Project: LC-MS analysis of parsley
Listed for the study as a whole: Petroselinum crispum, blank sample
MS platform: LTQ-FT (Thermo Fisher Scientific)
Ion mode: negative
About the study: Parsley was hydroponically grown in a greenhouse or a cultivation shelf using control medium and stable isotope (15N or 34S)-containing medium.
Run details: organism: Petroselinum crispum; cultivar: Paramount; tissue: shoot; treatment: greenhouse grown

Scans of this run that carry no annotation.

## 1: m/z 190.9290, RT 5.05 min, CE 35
146.9080 | 1000

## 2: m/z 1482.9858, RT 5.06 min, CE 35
1327.2336 | 1000

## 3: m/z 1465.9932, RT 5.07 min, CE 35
1305.3522 | 292; 1376.0297 | 1000; 1396.5190 | 325

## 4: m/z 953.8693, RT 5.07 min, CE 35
564.3591 | 244; 819.4328 | 443; 848.5469 | 1000; 864.8069 | 403; 878.9340 | 351; 907.3018 | 377; 930.8322 | 669

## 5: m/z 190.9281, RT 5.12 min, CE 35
85.0288 | 59; 92.9630 | 18; 111.1406 | 18; 126.9397 | 46; 147.0119 | 1000; 155.1156 | 11; 161.0266 | 13; 173.0660 | 96

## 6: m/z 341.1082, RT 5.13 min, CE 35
100.8916 | 91; 143.1626 | 104; 161.1096 | 88; 163.8975 | 71; 178.9985 | 1000; 278.9542 | 87; 294.9826 | 249; 296.9104 | 713; 323.0160 | 199; 326.3698 | 179

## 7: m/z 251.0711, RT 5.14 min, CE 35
125.1277 | 60; 169.1246 | 62; 171.1367 | 102; 204.8673 | 325; 207.0351 | 1000; 208.1927 | 354; 221.0499 | 79; 223.1994 | 277; 232.8777 | 872; 237.9721 | 92

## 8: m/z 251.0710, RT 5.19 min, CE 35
131.0287 | 48; 136.9869 | 50; 162.8389 | 63; 168.9982 | 26; 181.1042 | 28; 206.9454 | 474; 222.9363 | 61; 223.9944 | 25; 232.7879 | 1000; 234.8479 | 53

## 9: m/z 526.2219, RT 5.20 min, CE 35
257.1640 | 188; 451.9052 | 248; 455.8981 | 292; 458.7361 | 218; 479.5183 | 732; 480.8148 | 1000; 481.7160 | 803; 507.8323 | 478; 508.7822 | 593; 516.6693 | 431

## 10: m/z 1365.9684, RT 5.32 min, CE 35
1005.6134 | 539; 1064.6489 | 308; 1205.5818 | 977; 1206.3047 | 1000

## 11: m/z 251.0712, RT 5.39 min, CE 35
126.8690 | 170; 160.8366 | 119; 163.1813 | 466; 181.2351 | 98; 205.0029 | 518; 206.7850 | 1000; 208.1315 | 167; 222.9765 | 217; 224.9071 | 116; 232.8908 | 969

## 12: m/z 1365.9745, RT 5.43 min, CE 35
1205.7136 | 1000; 1217.3708 | 127; 1281.8774 | 119

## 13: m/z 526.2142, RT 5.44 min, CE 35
409.0210 | 325; 435.7556 | 569; 450.3083 | 273; 452.7779 | 399; 454.7864 | 832; 481.4303 | 611; 482.8626 | 341; 508.1177 | 406; 508.8311 | 645; 517.2460 | 1000

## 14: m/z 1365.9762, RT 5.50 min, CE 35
1106.0889 | 26; 1157.8341 | 50; 1205.8220 | 1000; 1346.1930 | 51

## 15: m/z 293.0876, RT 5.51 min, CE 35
130.8943 | 212; 175.1305 | 155; 191.0971 | 126; 221.1677 | 226; 232.9589 | 192; 247.0339 | 210; 248.8927 | 1000; 262.9125 | 413; 274.9268 | 651; 280.8727 | 310

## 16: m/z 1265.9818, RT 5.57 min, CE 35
905.9053 | 228; 1105.8408 | 1000; 1120.0298 | 35

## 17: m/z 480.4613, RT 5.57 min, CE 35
389.7775 | 637; 395.9803 | 820; 404.0719 | 601; 406.6518 | 422; 411.9435 | 390; 419.9286 | 399; 433.9726 | 682; 434.9466 | 1000; 435.9174 | 754; 437.0018 | 612

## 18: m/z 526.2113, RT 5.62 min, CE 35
391.8397 | 426; 408.9390 | 126; 436.0298 | 760; 436.8387 | 930; 439.8893 | 142; 479.9525 | 1000; 481.2114 | 676; 482.9706 | 144; 503.3261 | 233; 517.0070 | 196

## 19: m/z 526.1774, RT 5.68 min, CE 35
410.1243 | 127; 417.0278 | 118; 436.9272 | 127; 442.8090 | 299; 446.1208 | 180; 451.6931 | 255; 479.9575 | 1000; 481.5546 | 563; 482.8190 | 120; 507.6516 | 191

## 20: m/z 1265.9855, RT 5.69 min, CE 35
1005.9408 | 102; 1105.8303 | 1000; 1120.4471 | 193; 1176.5422 | 68; 1235.3523 | 253

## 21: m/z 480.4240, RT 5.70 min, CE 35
333.9282 | 361; 335.1090 | 550; 336.9584 | 415; 378.9750 | 301; 389.8691 | 231; 392.0395 | 351; 433.6930 | 867; 435.9802 | 203; 452.1351 | 504; 461.8262 | 1000

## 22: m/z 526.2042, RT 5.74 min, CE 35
381.7647 | 224; 422.7700 | 133; 435.6561 | 1000; 436.8335 | 257; 440.4308 | 177; 468.6860 | 126; 480.1761 | 919; 481.3089 | 248; 502.6961 | 304; 504.0462 | 325

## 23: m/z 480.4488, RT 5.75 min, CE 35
389.8788 | 262; 391.0937 | 397; 395.0257 | 333; 418.4728 | 605; 433.7675 | 377; 434.3899 | 299; 435.1077 | 1000; 437.2606 | 383; 454.7408 | 263; 461.8300 | 586

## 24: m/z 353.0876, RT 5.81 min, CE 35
190.9581 | 80; 218.9485 | 55; 238.9467 | 23; 262.8291 | 1000; 264.8914 | 95; 293.2243 | 57; 307.0051 | 804; 308.9920 | 255; 325.0447 | 36; 334.9155 | 29

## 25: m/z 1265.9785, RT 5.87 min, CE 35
1005.3960 | 99; 1006.1219 | 78; 1106.0125 | 1000; 1242.8558 | 91

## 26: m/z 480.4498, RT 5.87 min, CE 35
318.8318 | 231; 334.9125 | 733; 393.2755 | 211; 406.4661 | 189; 407.1670 | 520; 424.7383 | 333; 434.8691 | 1000; 435.7680 | 554; 461.7826 | 665; 464.2847 | 234

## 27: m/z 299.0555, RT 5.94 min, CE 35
236.0013 | 12; 252.8734 | 34; 254.9301 | 49; 269.0187 | 11; 280.9705 | 36; 283.3300 | 50; 284.0655 | 1000; 284.8026 | 17

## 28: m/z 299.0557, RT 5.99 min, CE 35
253.0742 | 42; 254.8238 | 51; 280.8970 | 34; 281.8713 | 11; 284.0767 | 1000

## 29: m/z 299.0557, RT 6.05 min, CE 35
253.1045 | 51; 254.8774 | 62; 280.9665 | 20; 283.1202 | 27; 284.0519 | 1000; 285.1564 | 18

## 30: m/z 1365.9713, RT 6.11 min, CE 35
1005.6776 | 148; 1105.8630 | 90; 1205.6333 | 1000; 1357.8632 | 453

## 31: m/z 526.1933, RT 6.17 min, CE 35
349.8124 | 299; 378.8542 | 124; 435.9948 | 772; 445.2630 | 150; 479.6536 | 584; 484.1163 | 446; 503.2071 | 189; 507.4849 | 190; 517.1481 | 1000; 519.7499 | 292

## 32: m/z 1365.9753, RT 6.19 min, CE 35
1105.8044 | 62; 1205.6428 | 1000; 1298.5510 | 232; 1351.3157 | 99

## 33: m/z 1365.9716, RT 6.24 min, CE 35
1006.0950 | 77; 1106.0394 | 262; 1205.9360 | 1000; 1259.9752 | 97; 1331.7484 | 290

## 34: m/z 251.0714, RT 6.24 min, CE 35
78.9092 | 91; 140.9192 | 60; 160.8712 | 60; 205.0925 | 124; 206.9486 | 1000; 208.9849 | 64; 215.1920 | 113; 223.1356 | 97; 231.0065 | 189; 232.8831 | 193

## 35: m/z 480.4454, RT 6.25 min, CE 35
300.0905 | 237; 334.9244 | 177; 393.9259 | 135; 434.0108 | 1000; 435.2048 | 986; 436.1765 | 224; 437.2484 | 146; 452.8881 | 305; 461.6671 | 264; 462.9361 | 186

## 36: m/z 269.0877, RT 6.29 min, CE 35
149.0325 | 369; 151.0350 | 148; 183.0663 | 203; 201.0342 | 215; 223.1177 | 507; 223.9447 | 83; 225.0347 | 1000; 226.1029 | 140; 227.0398 | 161; 250.9115 | 106

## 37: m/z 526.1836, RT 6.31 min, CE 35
380.0097 | 606; 435.7751 | 1000; 437.9498 | 225; 439.6712 | 678; 479.9220 | 726; 481.4783 | 124; 482.7240 | 301; 483.3815 | 241; 502.8165 | 196; 507.9747 | 832

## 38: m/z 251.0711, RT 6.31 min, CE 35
122.8987 | 75; 148.8164 | 82; 162.8196 | 190; 204.9958 | 290; 206.9892 | 1000; 208.1134 | 101; 209.2628 | 116; 215.2074 | 103; 220.9365 | 84; 232.9838 | 756

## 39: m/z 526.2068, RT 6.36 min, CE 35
378.8138 | 147; 380.1351 | 173; 436.2778 | 183; 438.1719 | 497; 440.0978 | 111; 479.8638 | 1000; 481.0287 | 142; 498.1501 | 84; 508.2030 | 317; 508.8226 | 111

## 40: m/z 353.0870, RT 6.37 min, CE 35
162.9717 | 38; 190.9820 | 80; 262.9116 | 741; 264.7340 | 24; 281.1920 | 24; 307.1336 | 1000; 308.9720 | 137; 333.1950 | 29; 334.9520 | 96; 338.2672 | 49

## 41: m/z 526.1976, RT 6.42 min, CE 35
394.2584 | 447; 452.0296 | 244; 477.6693 | 135; 479.8737 | 1000; 480.7969 | 165; 484.8071 | 195; 490.3493 | 155; 497.9616 | 161; 502.7125 | 561; 511.8774 | 475

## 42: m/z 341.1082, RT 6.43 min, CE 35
143.0723 | 86; 161.0731 | 70; 179.0793 | 491; 254.9749 | 83; 268.7680 | 54; 294.9674 | 651; 296.8115 | 1000; 297.9277 | 147; 312.9547 | 111; 322.7788 | 182

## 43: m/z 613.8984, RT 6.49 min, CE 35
479.8790 | 171; 525.1378 | 345; 525.7572 | 320; 547.2615 | 1000; 555.8859 | 260; 567.2838 | 338; 570.5464 | 442; 595.3532 | 592; 598.2590 | 145; 604.4141 | 571

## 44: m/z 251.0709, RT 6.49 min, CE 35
164.1096 | 100; 170.9177 | 54; 181.0842 | 128; 203.0076 | 112; 204.8967 | 85; 207.0554 | 1000; 208.0676 | 250; 224.2006 | 117; 232.7970 | 970; 251.0670 | 897

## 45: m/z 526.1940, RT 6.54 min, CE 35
409.9312 | 113; 452.9679 | 292; 457.7453 | 110; 479.9147 | 1000; 481.4197 | 143; 483.1649 | 104; 494.7844 | 288; 503.8732 | 589; 507.6996 | 680; 508.7120 | 177

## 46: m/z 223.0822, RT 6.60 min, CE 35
163.0686 | 1000; 178.9617 | 31; 204.9407 | 35; 206.0401 | 10

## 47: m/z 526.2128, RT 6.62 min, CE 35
435.7052 | 222; 449.8606 | 205; 464.2087 | 180; 477.8259 | 131; 481.7116 | 694; 482.4561 | 461; 490.7648 | 383; 497.0433 | 289; 503.8163 | 1000; 507.6172 | 510

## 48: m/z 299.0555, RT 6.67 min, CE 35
210.2143 | 12; 237.1102 | 20; 253.0349 | 44; 254.9922 | 48; 280.7278 | 17; 284.1279 | 1000; 285.1031 | 19

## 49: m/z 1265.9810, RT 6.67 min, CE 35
579.0981 | 26; 582.0598 | 24; 906.0242 | 51; 924.0477 | 70; 1005.9496 | 49; 1106.0496 | 1000; 1238.5560 | 45

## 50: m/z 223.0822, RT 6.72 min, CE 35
160.9952 | 18; 163.0745 | 1000; 164.0780 | 15; 177.0296 | 46; 179.1385 | 17; 180.9226 | 16; 195.1004 | 22; 204.9491 | 44

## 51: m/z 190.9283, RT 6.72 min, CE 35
84.9099 | 88; 93.0007 | 44; 110.9639 | 30; 127.0371 | 84; 145.0154 | 12; 146.9444 | 1000; 171.0761 | 22; 173.1259 | 73; 178.8403 | 13

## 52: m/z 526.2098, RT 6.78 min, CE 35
379.8836 | 541; 437.3796 | 248; 438.6503 | 226; 441.0112 | 160; 479.7288 | 277; 481.9625 | 521; 482.8995 | 159; 489.6967 | 186; 507.7004 | 1000; 517.4609 | 181

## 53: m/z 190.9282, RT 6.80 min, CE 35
85.0095 | 66; 102.9668 | 24; 108.9697 | 13; 110.8971 | 23; 127.0227 | 77; 146.8996 | 1000; 163.0590 | 12; 170.9293 | 19; 172.9392 | 96

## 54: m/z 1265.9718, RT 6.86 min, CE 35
905.5620 | 25; 1005.9572 | 126; 1105.8416 | 1000; 1205.1155 | 31

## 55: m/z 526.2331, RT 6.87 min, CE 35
435.7886 | 423; 438.4824 | 448; 439.9791 | 380; 451.4744 | 84; 472.7137 | 342; 479.6544 | 1000; 480.3918 | 736; 481.9098 | 183; 502.5770 | 316; 519.2245 | 529

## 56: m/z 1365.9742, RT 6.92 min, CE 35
1205.4670 | 613; 1206.0869 | 1000

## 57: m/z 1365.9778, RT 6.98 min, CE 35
1005.5223 | 130; 1105.8879 | 300; 1205.8293 | 1000; 1336.3439 | 181

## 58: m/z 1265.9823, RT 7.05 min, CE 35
905.9170 | 140; 1006.2079 | 133; 1105.9030 | 1000; 1157.3706 | 71; 1245.2671 | 149

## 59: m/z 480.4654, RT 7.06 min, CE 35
281.2180 | 1000; 290.9623 | 189; 393.3676 | 478; 424.9043 | 228; 433.7030 | 441; 434.7802 | 767; 436.0197 | 245; 436.7252 | 854; 461.8456 | 750; 471.9538 | 764

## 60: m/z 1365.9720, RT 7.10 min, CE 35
1006.2781 | 42; 1106.1036 | 64; 1205.9972 | 1000

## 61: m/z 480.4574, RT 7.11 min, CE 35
334.1781 | 474; 334.7875 | 203; 406.0711 | 287; 412.8553 | 198; 426.9398 | 237; 434.0675 | 707; 436.0020 | 222; 437.1408 | 313; 461.7739 | 1000; 462.9737 | 383

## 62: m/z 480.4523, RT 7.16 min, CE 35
333.1538 | 152; 374.9862 | 314; 407.0504 | 129; 433.9054 | 854; 435.5347 | 428; 437.2024 | 1000; 452.5143 | 194; 461.9985 | 260; 462.7053 | 803; 463.3361 | 226

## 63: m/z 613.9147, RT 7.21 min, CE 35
467.9130 | 216; 507.5137 | 114; 524.7284 | 124; 567.6967 | 169; 571.5052 | 380; 578.0350 | 322; 586.3170 | 104; 591.3887 | 1000; 592.1691 | 379; 596.1055 | 903

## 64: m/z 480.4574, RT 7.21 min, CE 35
168.9605 | 405; 335.0076 | 260; 384.8266 | 438; 389.8775 | 271; 433.7769 | 774; 435.8983 | 513; 437.0726 | 310; 457.2952 | 734; 461.7806 | 1000; 463.0643 | 648

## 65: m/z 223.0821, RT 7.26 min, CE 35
162.9882 | 1000; 178.7965 | 18; 181.1607 | 13; 204.9195 | 23

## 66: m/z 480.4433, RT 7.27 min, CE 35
157.1132 | 235; 287.0140 | 222; 392.1045 | 194; 396.1134 | 167; 417.9111 | 326; 429.3429 | 385; 434.1545 | 523; 436.1338 | 393; 462.7201 | 1000; 471.5757 | 197

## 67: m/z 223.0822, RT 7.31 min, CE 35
163.0723 | 1000; 177.0921 | 15; 178.9464 | 33; 205.1100 | 16

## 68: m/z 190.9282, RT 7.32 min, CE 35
84.9493 | 75; 92.9939 | 52; 102.9687 | 18; 111.0622 | 62; 127.1209 | 94; 146.9303 | 1000; 155.0884 | 15; 171.0440 | 48; 173.1086 | 90; 176.1547 | 18

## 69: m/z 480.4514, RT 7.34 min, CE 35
169.1898 | 202; 329.0071 | 464; 336.6728 | 149; 352.0073 | 382; 405.9236 | 109; 407.0958 | 162; 434.0116 | 593; 434.8982 | 294; 436.6915 | 1000; 471.5299 | 897

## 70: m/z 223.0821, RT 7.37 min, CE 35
160.8801 | 11; 162.9983 | 1000; 177.0419 | 34; 178.9673 | 38; 181.0729 | 18; 205.0163 | 28

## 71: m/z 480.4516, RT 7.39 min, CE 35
383.1321 | 140; 388.8443 | 189; 393.9231 | 109; 408.9051 | 153; 433.8281 | 1000; 435.1060 | 514; 436.7601 | 174; 462.7331 | 535; 469.6940 | 115; 471.2056 | 387

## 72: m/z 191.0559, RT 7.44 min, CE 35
84.9113 | 22; 93.0110 | 20; 110.9963 | 14; 126.9982 | 16; 146.8949 | 1000; 171.0032 | 11; 173.1285 | 39

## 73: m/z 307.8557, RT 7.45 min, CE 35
162.9780 | 52; 164.1994 | 15; 187.1493 | 15; 217.8661 | 43; 220.2248 | 13; 235.8588 | 16; 245.7744 | 18; 261.0663 | 24; 262.1506 | 25; 263.8821 | 1000

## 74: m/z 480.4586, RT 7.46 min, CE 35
335.0097 | 178; 364.2145 | 257; 392.1356 | 162; 406.8098 | 744; 433.9777 | 693; 435.0986 | 460; 457.4041 | 892; 461.9260 | 1000; 462.8882 | 819

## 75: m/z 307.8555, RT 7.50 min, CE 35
163.0514 | 68; 207.2007 | 14; 217.9009 | 47; 219.9302 | 17; 235.9064 | 23; 261.8374 | 19; 263.9128 | 1000; 277.8819 | 13; 279.0302 | 10; 289.7752 | 17

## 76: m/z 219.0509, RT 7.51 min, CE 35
128.9678 | 82; 131.0112 | 70; 146.9364 | 106; 154.9610 | 34; 161.0717 | 40; 172.9095 | 808; 174.9382 | 1000; 191.2143 | 181; 192.1570 | 52; 200.9651 | 67

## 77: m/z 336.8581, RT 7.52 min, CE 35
190.8356 | 1000; 207.0017 | 135; 262.9406 | 95; 277.1480 | 63; 291.0064 | 161; 292.8064 | 839; 295.1233 | 74; 308.1087 | 62; 308.8762 | 69; 322.0839 | 151

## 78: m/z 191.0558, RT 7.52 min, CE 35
85.0335 | 75; 92.9423 | 41; 108.9649 | 14; 110.8451 | 20; 127.0231 | 82; 146.8804 | 1000; 171.1629 | 38; 173.0818 | 95

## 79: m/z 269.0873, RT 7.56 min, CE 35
148.9863 | 176; 181.2031 | 112; 182.9049 | 112; 196.8471 | 127; 201.1352 | 185; 222.9709 | 727; 225.0697 | 1000; 226.2042 | 122; 226.9856 | 89; 250.8757 | 76

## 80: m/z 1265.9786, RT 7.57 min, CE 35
1005.7935 | 229; 1105.9774 | 1000

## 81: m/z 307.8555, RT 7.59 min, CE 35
153.0081 | 19; 163.1010 | 223; 201.0473 | 34; 217.9286 | 18; 219.9132 | 47; 235.2097 | 28; 237.0242 | 54; 261.1706 | 31; 263.3025 | 85; 263.9376 | 1000

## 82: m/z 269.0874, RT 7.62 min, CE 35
148.9675 | 342; 150.8863 | 189; 181.0103 | 89; 182.9657 | 105; 201.0513 | 215; 223.0458 | 804; 225.0578 | 1000; 226.0795 | 125; 227.0439 | 141; 250.9269 | 118

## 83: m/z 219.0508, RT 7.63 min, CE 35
116.0341 | 118; 118.0893 | 112; 128.9993 | 160; 146.9837 | 69; 157.0215 | 121; 172.9489 | 921; 174.8390 | 1000; 189.0422 | 97; 191.2169 | 171; 201.1997 | 233

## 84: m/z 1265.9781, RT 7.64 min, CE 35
1006.1627 | 229; 1105.5059 | 223; 1106.2112 | 1000

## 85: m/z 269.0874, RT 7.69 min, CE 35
148.9661 | 278; 150.9930 | 212; 181.1746 | 121; 183.1201 | 163; 201.1768 | 223; 223.0684 | 684; 225.1066 | 1000; 226.1848 | 70; 227.0986 | 137; 250.9374 | 83

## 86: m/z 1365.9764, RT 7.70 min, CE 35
1205.9210 | 1000

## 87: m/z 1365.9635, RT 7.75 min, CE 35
1105.5042 | 675; 1106.3214 | 91; 1205.9623 | 1000

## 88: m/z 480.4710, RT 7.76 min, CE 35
372.4049 | 507; 380.1345 | 169; 389.8191 | 165; 434.0321 | 567; 434.8321 | 253; 442.1476 | 182; 444.3719 | 583; 448.2982 | 1000; 461.6565 | 428; 462.7873 | 505

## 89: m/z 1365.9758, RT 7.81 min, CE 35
1006.0474 | 100; 1105.8298 | 730; 1206.0374 | 1000

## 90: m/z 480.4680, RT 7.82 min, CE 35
175.0298 | 177; 250.2041 | 149; 396.9428 | 470; 405.7778 | 117; 412.8697 | 722; 434.0638 | 1000; 435.4764 | 446; 451.8063 | 403; 461.7870 | 283; 462.8264 | 201

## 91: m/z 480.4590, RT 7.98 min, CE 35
371.4409 | 157; 406.6825 | 479; 418.7653 | 284; 434.0977 | 1000; 434.7406 | 154; 444.0835 | 267; 457.3247 | 519; 462.0686 | 168; 463.0517 | 190; 471.5572 | 158

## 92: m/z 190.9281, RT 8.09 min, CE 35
85.0152 | 60; 87.0053 | 12; 93.0217 | 57; 109.0296 | 23; 110.9503 | 43; 126.9912 | 143; 146.9254 | 1000; 171.0843 | 13; 173.0896 | 98

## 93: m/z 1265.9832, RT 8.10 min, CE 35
1005.9886 | 116; 1106.0693 | 1000

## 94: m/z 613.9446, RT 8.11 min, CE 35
285.9673 | 1000; 306.0428 | 316; 495.8694 | 278; 539.4688 | 744; 567.3573 | 500; 568.9957 | 377; 581.0986 | 904; 583.3212 | 551; 595.8132 | 548; 598.7718 | 231

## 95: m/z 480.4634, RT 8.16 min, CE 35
255.8336 | 653; 290.2505 | 630; 390.9711 | 216; 392.0995 | 336; 433.9005 | 662; 435.1581 | 446; 435.9092 | 1000; 448.1897 | 251; 458.9694 | 475; 461.5493 | 522

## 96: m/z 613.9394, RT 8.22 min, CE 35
521.9686 | 265; 568.2164 | 369; 570.9633 | 1000; 585.2193 | 595; 596.1243 | 247; 598.8793 | 914

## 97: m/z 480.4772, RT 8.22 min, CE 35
247.9373 | 314; 390.0138 | 201; 392.7950 | 306; 406.9699 | 367; 433.8201 | 560; 435.0976 | 651; 435.8216 | 335; 457.2474 | 839; 461.7066 | 1000; 471.3884 | 186

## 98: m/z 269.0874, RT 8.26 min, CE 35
149.0763 | 344; 151.0167 | 117; 183.0698 | 167; 201.1261 | 223; 223.0893 | 700; 224.0849 | 60; 225.0533 | 1000; 226.0577 | 134; 227.1180 | 110; 250.9735 | 123

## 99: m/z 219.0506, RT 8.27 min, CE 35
122.0240 | 104; 128.8869 | 94; 133.0475 | 38; 157.0553 | 75; 173.0368 | 1000; 174.8432 | 584; 189.1124 | 47; 191.0345 | 266; 201.2139 | 77; 204.2205 | 41

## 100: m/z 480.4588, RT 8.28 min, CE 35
334.9913 | 118; 374.8907 | 101; 390.1176 | 107; 393.8191 | 191; 407.1302 | 98; 414.0664 | 137; 433.8887 | 1000; 434.8125 | 251; 457.0208 | 184; 462.8165 | 98

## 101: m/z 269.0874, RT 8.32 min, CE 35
148.8951 | 275; 151.0220 | 165; 183.1953 | 115; 201.1107 | 194; 223.0120 | 869; 224.0920 | 163; 225.1070 | 1000; 226.0451 | 93; 227.0021 | 158; 250.9184 | 93

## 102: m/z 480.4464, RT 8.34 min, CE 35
288.8283 | 404; 326.3339 | 677; 421.0817 | 327; 429.2016 | 886; 433.8454 | 759; 434.9531 | 384; 457.4216 | 968; 461.8589 | 387; 462.9124 | 1000; 471.1485 | 444

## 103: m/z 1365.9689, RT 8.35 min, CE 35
1106.2389 | 168; 1206.0291 | 1000

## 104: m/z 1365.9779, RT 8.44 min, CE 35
1105.7720 | 108; 1140.4524 | 47; 1206.0298 | 1000

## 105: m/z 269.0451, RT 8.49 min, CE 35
149.0912 | 309; 151.0786 | 249; 181.0172 | 111; 183.0826 | 128; 197.1592 | 55; 201.0317 | 206; 223.1153 | 607; 225.0546 | 1000; 227.0631 | 123; 251.2030 | 128

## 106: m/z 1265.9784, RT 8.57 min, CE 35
1005.9253 | 194; 1105.9320 | 1000

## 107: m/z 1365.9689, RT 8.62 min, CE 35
1105.8536 | 179; 1205.9231 | 1000

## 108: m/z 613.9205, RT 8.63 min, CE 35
467.7723 | 407; 517.0031 | 239; 523.7926 | 445; 542.0334 | 486; 555.9949 | 552; 568.1878 | 536; 570.9061 | 780; 590.4608 | 626; 593.0645 | 1000; 595.5472 | 961

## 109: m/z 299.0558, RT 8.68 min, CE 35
252.9775 | 73; 254.9537 | 29; 280.9875 | 32; 281.8558 | 10; 284.1058 | 1000

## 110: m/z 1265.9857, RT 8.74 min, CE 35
1006.0850 | 98; 1105.9114 | 1000; 1175.3485 | 41; 1220.2383 | 47

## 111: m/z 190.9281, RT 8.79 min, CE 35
84.9768 | 61; 87.0175 | 45; 93.0475 | 71; 108.8918 | 19; 111.0028 | 65; 127.0905 | 77; 146.9441 | 1000; 154.9993 | 46; 171.2052 | 26; 173.0371 | 121

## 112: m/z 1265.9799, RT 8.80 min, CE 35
1005.9255 | 221; 1105.8080 | 1000; 1106.4120 | 103; 1234.3113 | 177

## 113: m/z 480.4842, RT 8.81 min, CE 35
335.0933 | 439; 405.9601 | 109; 418.9775 | 303; 434.7615 | 149; 435.7423 | 500; 436.4048 | 1000; 437.1343 | 222; 461.9416 | 527; 462.9369 | 573; 471.7888 | 413

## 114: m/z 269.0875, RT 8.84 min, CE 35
148.9482 | 336; 151.0234 | 184; 181.1314 | 165; 183.0855 | 182; 201.0903 | 255; 223.1156 | 750; 225.0461 | 1000; 226.1700 | 150; 227.0892 | 205; 250.8989 | 139

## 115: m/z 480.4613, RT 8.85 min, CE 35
389.9644 | 213; 434.1501 | 715; 435.9464 | 260; 436.8737 | 214; 449.9716 | 144; 456.9414 | 729; 457.8187 | 219; 461.8158 | 1000; 462.8043 | 239; 471.4225 | 140

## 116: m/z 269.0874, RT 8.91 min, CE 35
149.0279 | 247; 151.0671 | 212; 183.0366 | 157; 197.0741 | 90; 201.1612 | 259; 223.0178 | 708; 224.9861 | 1000; 226.1877 | 182; 227.0285 | 166; 250.9034 | 118

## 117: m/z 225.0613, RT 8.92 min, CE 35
123.9464 | 37; 150.0568 | 21; 152.8964 | 29; 163.0381 | 62; 178.9312 | 1000; 181.1116 | 138; 197.0432 | 24; 205.0020 | 33; 206.9835 | 250; 209.0144 | 33

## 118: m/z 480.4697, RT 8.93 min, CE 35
393.6874 | 56; 403.4560 | 83; 433.9543 | 148; 434.7242 | 333; 436.2767 | 62; 436.9916 | 69; 449.2972 | 266; 461.9504 | 1000; 471.5291 | 76
